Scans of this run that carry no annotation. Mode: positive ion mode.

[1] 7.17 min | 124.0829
m/z,abundance (%)
124.0853,100
110.0359,4
105.0369,4

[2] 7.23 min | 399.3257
m/z,abundance (%)
399.3281,100
379.1291,7
351.3359,8
305.1768,7
223.1612,7
175.1179,9
160.0909,5
150.1330,6
136.1158,6
135.1175,11

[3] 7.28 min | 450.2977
m/z,abundance (%)
450.3006,100
434.3695,8
389.2702,19
359.8161,8
188.0674,7
137.0915,7
133.0939,7
129.0693,14
98.9827,26
93.0656,7

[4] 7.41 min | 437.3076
m/z,abundance (%)
435.3009,16
377.2641,14
284.2672,17
283.2629,100
239.2331,20
221.1362,16
133.0845,36
98.9821,52
95.0824,12
89.0586,44

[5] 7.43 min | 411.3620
m/z,abundance (%)
411.3643,100
205.1909,17
191.1697,14
189.1627,21
187.1446,17
163.1449,18
149.1323,17
123.1172,17
109.0992,14
107.0822,16

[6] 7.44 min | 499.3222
m/z,abundance (%)
499.3231,100
497.3527,9
441.3151,7
321.2774,9
268.1897,11
218.9432,6
205.1949,6
191.1773,6
177.1608,6
124.1145,7

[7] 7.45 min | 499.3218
m/z,abundance (%)
499.3253,100
497.3431,11
441.3130,5
437.2089,4
321.2746,7
262.2599,4
166.0882,4
135.1150,6
124.0798,5
81.0690,4

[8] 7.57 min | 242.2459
m/z,abundance (%)
242.2462,100
85.0992,3

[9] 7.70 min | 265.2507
m/z,abundance (%)
265.2501,100
248.2403,7
163.1487,7
162.0444,8
121.1018,7
120.0799,8
95.0854,20
93.0665,9
85.0989,8
83.0829,15

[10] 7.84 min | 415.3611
m/z,abundance (%)
351.2924,4
309.2793,9
273.2200,8
205.1186,9
191.1070,20
187.1961,5
152.0900,4
151.0733,100
135.0796,5
123.0804,6

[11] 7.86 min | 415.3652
m/z,abundance (%)
413.3066,27
309.2776,20
205.1165,13
191.1028,14
151.0711,100
150.8579,12
147.1094,11
123.1175,17
119.0814,12
93.0712,10

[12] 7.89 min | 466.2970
m/z,abundance (%)
466.3026,100
464.3067,20
407.2284,16
405.2973,41
341.2837,17
323.2735,16
297.2806,61
163.1455,21
135.1177,16
126.0191,47

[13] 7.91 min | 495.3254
m/z,abundance (%)
495.3212,65
313.3018,4
312.2968,20
311.2936,100
221.1364,6
177.1100,17
175.0943,3
133.0836,18
89.0573,20
87.0418,4

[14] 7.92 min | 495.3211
m/z,abundance (%)
495.3227,100
493.3538,2
312.2924,9
311.2940,42
267.2675,3
210.1129,3
177.1099,5
133.0861,9
131.0655,2
89.0586,6

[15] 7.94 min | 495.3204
m/z,abundance (%)
495.3241,100
476.4269,5
473.8560,5
319.2259,5
312.3017,7
311.2929,20
177.1723,5
173.1405,6
133.0827,6
98.9828,5

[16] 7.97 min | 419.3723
m/z,abundance (%)
419.3772,63
267.2693,14
218.1028,12
195.1208,72
183.2159,12
177.1070,15
133.0815,46
90.0608,12
89.0583,100
85.0988,12

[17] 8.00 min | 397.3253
m/z,abundance (%)
397.3281,100
395.1939,5
347.1678,10
303.2605,4
290.2558,7
216.1892,5
215.1486,8
178.1649,9
132.0975,6
93.0654,5

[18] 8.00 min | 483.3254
m/z,abundance (%)
483.3286,100
481.3405,17
480.7997,6
428.3734,5
298.1702,5
206.1151,5
187.0361,5
162.1296,5
137.0069,5
127.1130,6

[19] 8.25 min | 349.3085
m/z,abundance (%)
349.3090,100
347.3369,6
320.3328,5
199.1668,6
128.1436,8
124.0441,9
111.0406,6
99.0377,7
85.1021,7

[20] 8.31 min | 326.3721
m/z,abundance (%)
326.3727,100
324.3257,7
323.1890,4
286.3023,4
285.2111,5
284.2916,12
186.2194,10
174.1382,5
163.0596,6
128.1037,5

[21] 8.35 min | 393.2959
m/z,abundance (%)
393.3008,79
391.2009,7
281.1718,10
214.2516,7
175.1385,8
167.0332,11
149.0209,100
140.1392,8
113.1327,6
109.0996,26

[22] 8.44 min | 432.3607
m/z,abundance (%)
432.3607,84
267.1720,17
204.1098,12
191.1054,100
189.0881,30
164.0800,31
162.9709,13
152.0881,13
142.0665,11
98.9837,60

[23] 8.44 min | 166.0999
m/z,abundance (%)
150.0961,19
148.0816,6
125.0769,8
124.0842,100

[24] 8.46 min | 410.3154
m/z,abundance (%)
410.3128,100
201.1344,15
191.0962,15
189.0862,15
151.0723,60
150.0654,20
135.1153,11
123.0819,13
109.1000,16
81.0671,17

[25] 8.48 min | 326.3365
m/z,abundance (%)
324.1776,2
310.3141,2
285.2968,17
284.2935,100
173.1346,2

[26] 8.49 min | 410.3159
m/z,abundance (%)
410.3132,100
206.1270,12
191.1042,18
189.0903,29
177.0856,12
152.0767,14
151.0752,41
150.0669,23
121.0964,12
81.0686,13

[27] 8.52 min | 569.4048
m/z,abundance (%)
569.4039,100
567.4108,3
566.4204,5
511.4246,2
344.2880,3
283.2917,3
173.1517,3
165.0918,2
99.0776,2
87.0427,3

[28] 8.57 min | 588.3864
m/z,abundance (%)
588.3926,100
586.4193,18
585.3791,21
228.2032,20
227.1969,38
211.1531,14
175.1317,46
173.1501,25
117.0869,37
115.1104,27

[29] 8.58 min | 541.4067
m/z,abundance (%)
541.4091,100
539.4311,4
539.3939,6
487.3365,4
311.2881,4
283.2757,6
244.1712,5
223.1770,4
142.0254,6
97.1012,4

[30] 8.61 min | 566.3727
m/z,abundance (%)
566.3702,100
564.4149,6
310.3099,13
282.2788,5
255.2233,6
228.1933,6
227.1980,15
159.1123,8
147.1176,6
133.1005,6

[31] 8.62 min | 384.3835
m/z,abundance (%)
384.3844,100
382.4316,13
367.3537,19
366.3709,19
341.1923,9
181.0812,10
175.1340,10
134.0674,9
109.1003,17
99.1142,9

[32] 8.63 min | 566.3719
m/z,abundance (%)
566.3735,100
563.3623,10
316.2200,7
311.2943,9
310.3133,8
283.2658,15
282.2818,11
227.2002,22
124.0837,7
107.0817,8

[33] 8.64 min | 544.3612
m/z,abundance (%)
544.3656,100
542.4158,14
541.9020,12
243.1529,10
185.1334,13
159.1375,10
147.1124,11
123.0507,10
115.1108,10
110.0497,10

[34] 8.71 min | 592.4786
m/z,abundance (%)
592.4824,93
311.2926,20
310.3085,29
256.2308,15
255.2300,100
227.1984,56
200.1697,12
199.1696,24
171.1370,88
117.0894,18

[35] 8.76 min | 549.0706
m/z,abundance (%)
547.3464,23
311.3022,19
311.2669,21
233.1705,49
227.2015,55
204.1473,25
199.1674,80
176.1284,20
175.1322,89
117.0911,100

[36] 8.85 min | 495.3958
m/z,abundance (%)
493.5340,8
457.3463,8
446.4378,9
437.3705,8
435.3616,34
267.1664,19
229.0489,13
227.1949,9
136.1089,8
98.9826,100

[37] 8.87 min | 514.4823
m/z,abundance (%)
514.4857,69
512.5070,8
498.4741,9
497.4738,40
496.4696,100
479.4585,7
272.2553,8
242.2446,14
224.2353,20
160.0736,15

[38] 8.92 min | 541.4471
m/z,abundance (%)
541.4453,100
539.4303,52
524.4697,17
523.4672,15
522.4886,14
483.3702,12
313.2730,12
285.2484,12
175.1286,11
142.0278,12

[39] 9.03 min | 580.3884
m/z,abundance (%)
580.3897,100
578.4191,6
577.9174,6
577.4885,8
562.4902,5
559.4719,10
282.2790,7
255.2293,7
186.1186,7
175.1279,6

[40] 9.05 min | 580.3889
m/z,abundance (%)
580.3879,100
577.9141,15
562.5104,16
560.4824,13
405.3658,16
324.2943,14
282.2722,13
280.2613,20
255.2276,13
98.9732,14

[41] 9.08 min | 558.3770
m/z,abundance (%)
558.3743,100
556.5171,14
556.3591,10
537.4796,14
262.2516,12
227.2023,19
189.1649,10
174.1332,9
126.0607,10
124.0850,47

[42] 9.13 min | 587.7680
m/z,abundance (%)
586.0456,16
558.0235,17
244.1696,15
233.1728,29
176.1585,16
175.1317,100
146.1106,30
137.1038,22
117.0892,80
79.0603,13

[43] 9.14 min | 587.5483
m/z,abundance (%)
587.5510,100
585.4546,7
407.3138,5
233.1746,18
175.1293,28
149.1352,6
146.1115,7
135.1125,5
118.0938,6
117.0875,40

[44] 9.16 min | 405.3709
m/z,abundance (%)
405.3723,100
403.3499,6
266.2317,6
177.1685,6
177.0896,6
138.0623,5
124.0497,11
111.0393,6
98.9832,5
85.0987,10

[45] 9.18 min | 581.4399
m/z,abundance (%)
581.4401,100
367.3550,1
283.2628,1
227.2038,1

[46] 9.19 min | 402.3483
m/z,abundance (%)
402.3493,100
400.3555,7
400.3117,9
400.2698,6
191.1108,5
177.0903,30
163.0646,6
138.0646,7
137.0577,26
111.0414,6

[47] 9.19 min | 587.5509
m/z,abundance (%)
587.5500,100
585.4543,13
585.4013,10
584.4547,54
233.1723,6
177.0534,7
175.1310,23
118.0833,5
117.0882,8
115.0729,6

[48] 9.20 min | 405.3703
m/z,abundance (%)
405.3709,100
403.3932,8
403.3489,43
329.7389,7
310.3076,6
151.0696,6
138.0649,15
137.0503,7
111.0441,8
80.9489,6

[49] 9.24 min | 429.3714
m/z,abundance (%)
429.3747,100
427.3011,9
289.2137,5
205.1214,11
193.0870,5
175.1085,6
167.0673,15
165.0883,24
163.1096,9
95.0866,8

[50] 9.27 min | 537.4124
m/z,abundance (%)
537.4143,100
504.4811,5
344.3131,4
283.2799,4
282.2769,13
268.2639,5
250.2535,5
198.9080,4
191.0054,3
142.0257,4

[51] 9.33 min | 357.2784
m/z,abundance (%)
355.2697,68
261.1841,100
247.1690,80
229.1964,68
207.1267,66
161.1080,59
149.1301,68
145.0966,80
135.1146,58
81.0679,59

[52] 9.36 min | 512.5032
m/z,abundance (%)
512.5054,92
495.4830,20
494.4897,100
493.4810,38
492.4794,58
282.2774,22
270.2763,29
264.2686,60
252.2640,19
242.2432,30

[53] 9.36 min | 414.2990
m/z,abundance (%)
414.3013,100
412.2039,9
339.2567,19
329.7302,9
322.2691,9
201.1635,9
175.1455,15
166.1011,12
135.1169,26
119.0873,15

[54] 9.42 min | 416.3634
m/z,abundance (%)
416.3643,100
414.3659,6
414.3067,9
191.1037,17
177.0863,9
152.0788,13
151.0744,72
150.0651,12
135.0815,8
76.0387,6

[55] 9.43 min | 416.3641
m/z,abundance (%)
416.3618,87
205.1166,12
202.1329,5
191.1027,20
177.0891,15
164.0795,6
152.0779,13
151.0743,100
151.0296,4
150.0667,18

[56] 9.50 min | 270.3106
m/z,abundance (%)
268.2464,36
254.9805,44
230.1376,44
217.1853,45
148.0899,35
140.1194,44
101.0755,82
99.1075,55
97.1000,40
85.0999,100

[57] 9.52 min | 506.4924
m/z,abundance (%)
506.4966,100
504.2811,14
503.2845,14
460.0696,6
283.2821,6
282.2796,15
265.2688,26
264.2664,92
253.2698,9
252.2655,16

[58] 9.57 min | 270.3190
m/z,abundance (%)
256.2508,100
229.0960,70
189.0595,58
187.0649,73
150.0863,67
101.0685,88
85.0993,67

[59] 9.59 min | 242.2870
m/z,abundance (%)
186.1292,100
158.0686,55
149.1068,94
121.0999,71

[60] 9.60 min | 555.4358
m/z,abundance (%)
555.4318,100
536.5045,9
485.3557,12
475.0412,8
312.2488,11
285.0057,8
282.3014,8
282.2701,20
264.2718,8
124.0851,21

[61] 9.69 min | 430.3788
m/z,abundance (%)
430.3788,100
233.1477,11
205.1230,19
191.1005,13
178.0996,11
177.0899,32
175.1162,11
165.0875,94
163.1064,24
149.0912,17

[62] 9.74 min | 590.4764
m/z,abundance (%)
590.4780,100
588.5715,5
588.4095,5
587.5489,17
587.4485,8
587.4095,7
239.2417,4
217.1029,7
121.0990,5
119.0939,5

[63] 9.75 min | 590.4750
m/z,abundance (%)
590.4778,100
588.4125,11
587.5521,23
587.4138,9
572.5200,9
534.4483,10
325.1027,9
311.2895,11
307.2330,9
290.3459,9

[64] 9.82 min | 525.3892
m/z,abundance (%)
525.3885,100
523.6043,32
522.5942,55
509.5212,8
507.5227,8
481.3693,8
461.3793,9
410.2935,9
161.0532,38
147.0450,9

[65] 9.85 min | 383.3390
m/z,abundance (%)
383.3434,100
381.4415,4
381.2760,3
367.1464,7
213.1437,3
187.1203,23
185.1080,3
179.1804,4
174.1099,3
170.0820,3

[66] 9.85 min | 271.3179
m/z,abundance (%)
269.1322,31
245.0409,34
230.1365,100
188.0948,38
85.1022,53

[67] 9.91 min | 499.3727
m/z,abundance (%)
499.3718,100
496.5748,17
483.3622,7
457.3466,15
411.3210,9
377.1877,7
268.1734,7
133.0229,19
119.0831,8
87.0433,10

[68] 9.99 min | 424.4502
m/z,abundance (%)
424.4540,100
422.3661,5
422.2970,8
377.2413,12
297.2560,5
256.2649,9
190.8911,8
172.1633,5
116.1069,5
101.0684,5

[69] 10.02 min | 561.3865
m/z,abundance (%)
561.3881,100
559.5246,41
559.3797,79
546.5254,74
516.3168,11
264.2692,32
264.2416,10
226.9733,11
195.0372,61
124.0845,13

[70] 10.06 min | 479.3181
m/z,abundance (%)
479.3238,100
477.2165,6
431.3515,7
411.2264,6
314.2248,6
311.1310,8
293.2081,8
252.0165,7
101.0700,8
98.9826,14

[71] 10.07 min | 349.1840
m/z,abundance (%)
349.1818,100
271.1986,11
261.9233,12
233.0256,5

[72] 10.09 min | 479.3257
m/z,abundance (%)
479.3224,100
476.4068,4
418.8094,4
354.9619,5
343.2244,3
305.1296,3
145.0952,5
124.9345,11

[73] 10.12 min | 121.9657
m/z,abundance (%)
121.9644,100
105.0677,10

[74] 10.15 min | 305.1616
m/z,abundance (%)
303.1393,79
279.1339,53
212.2316,60
209.0791,64
190.0190,64
168.0384,85
113.0554,68
91.0507,100
82.0269,53
80.0806,70

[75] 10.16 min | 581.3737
m/z,abundance (%)
581.3738,32
561.5383,6
517.1495,7
514.3922,28
513.3904,100
387.8958,6
378.9297,7
295.3215,8
266.2847,6
199.1947,7

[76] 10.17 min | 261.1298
m/z,abundance (%)
261.1266,100
215.0974,7
90.9757,17

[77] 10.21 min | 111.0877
m/z,abundance (%)
111.0893,100
111.0552,14
110.9414,7
110.0697,23

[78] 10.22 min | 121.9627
m/z,abundance (%)
122.0919,22
122.0673,33
121.9623,100

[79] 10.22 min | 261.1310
m/z,abundance (%)
261.1292,100
241.2696,4
189.0867,6

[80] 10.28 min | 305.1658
m/z,abundance (%)
303.1353,9
303.0978,14
213.2267,10
212.2373,100
190.0195,8
113.0567,10
92.0581,11
91.0525,12
89.0409,15

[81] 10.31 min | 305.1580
m/z,abundance (%)
305.1555,100
303.1468,2
289.2344,2
223.1038,5
212.2347,7
148.9300,2
127.0708,3
113.0503,3
91.0516,12

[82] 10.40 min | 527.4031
m/z,abundance (%)
527.4034,100
525.4307,11
525.2881,37
525.2273,9
524.3224,8
509.4123,9
467.5524,8
465.2466,8
397.3187,12
161.0529,27

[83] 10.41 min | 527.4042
m/z,abundance (%)
527.4010,100
525.2883,8
524.3459,2
485.1617,3
468.9359,2
411.3197,2
365.6505,2
187.9455,3
161.0515,25
86.0534,2

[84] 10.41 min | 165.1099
m/z,abundance (%)
165.1127,100
148.0729,9
124.1080,5
124.0863,47
123.0782,8
122.0723,10
82.0246,7

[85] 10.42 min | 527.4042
m/z,abundance (%)
527.4026,100
525.8511,2
525.3557,6
525.2815,9
524.2880,2
510.2773,2
483.1919,2
411.3286,5
162.0544,3
161.0537,30

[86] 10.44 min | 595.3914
m/z,abundance (%)
595.3969,40
593.5969,9
593.4960,9
592.9785,9
592.5676,9
528.4095,19
527.4014,100
373.0802,11
161.0535,15
147.0364,9

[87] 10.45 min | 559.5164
m/z,abundance (%)
559.5204,100
557.3864,5
538.5305,4
503.2572,5
488.1358,5
394.2312,4
226.1113,4
148.0078,5
145.0186,4
124.0851,5

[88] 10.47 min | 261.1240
m/z,abundance (%)
261.1275,100
220.1643,5
203.1558,6
161.0974,5
158.9616,6
155.0144,8
126.0231,8

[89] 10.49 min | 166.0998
m/z,abundance (%)
127.0496,4
126.0848,3
125.0831,15
124.0854,100
124.0618,5
124.0509,4
123.0879,4
83.0555,4

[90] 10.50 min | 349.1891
m/z,abundance (%)
347.3453,36
347.1812,100
309.0944,58
227.2030,36
152.0031,48

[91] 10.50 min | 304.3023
m/z,abundance (%)
302.2953,23
258.0045,23
212.2360,93
190.0174,21
155.9602,30
151.0083,20
136.1042,23
91.0505,100

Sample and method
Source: Homo sapiens
Mass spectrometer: maXis impact HD
Study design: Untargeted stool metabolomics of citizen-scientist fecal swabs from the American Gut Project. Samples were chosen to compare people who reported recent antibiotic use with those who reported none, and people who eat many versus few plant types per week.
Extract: 90% ethanol-water
Material: stool (fecal swab)
Method: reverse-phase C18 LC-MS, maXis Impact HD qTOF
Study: American Gut Phase 1 - Metabolomics
Tags: human, stool, fecal, metabolome
